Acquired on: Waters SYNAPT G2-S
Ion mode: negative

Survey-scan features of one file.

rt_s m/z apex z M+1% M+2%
439 431.262 5.4e2 - - -
439 501.306 4.2e2 - - -
439 449.129 3.3e2 - - -
439 321.166 3.3e2 - - -
439 513.120 2.5e2 - - -
442 315.180 1.5e3 - - -
442 299.185 1.4e3 - - -
442 445.279 8.5e2 - - -
442 469.241 7.4e2 - - -
442 239.084 6.9e2 - - -
442 455.261 5.6e2 - - -
442 457.277 3.9e2 - - -
447 427.157 1.4e3 - - -
447 347.206 1.3e3 - - -
447 328.157 1.2e3 - - -
447 393.190 1.2e3 - - -
447 291.158 7.3e2 - - -
447 267.159 5.9e2 - - -
447 195.913 4.6e2 - - -
447 197.155 4.2e2 - - -
447 337.201 3.7e2 - - -
447 242.943 2.9e2 - - -
447 247.072 2.3e2 - - -
451 433.277 1.2e3 - - -
451 359.205 1.0e3 - - -
451 209.153 9.2e2 - - -
451 307.153 8.3e2 - - -
451 258.054 8.0e2 - - -
451 461.272 5.6e2 - - -
451 473.106 2.7e2 - - -
455 358.167 9.5e2 - - -
455 483.294 3.9e2 - - -
455 385.185 3.4e2 - - -
459 371.205 1.3e3 - - -
459 381.192 8.3e2 - - -
459 257.175 7.4e2 - - -
459 481.278 5.3e2 - - -
459 471.291 3.9e2 - - -
459 351.182 3.5e2 - - -
459 531.280 1.9e2 - - -
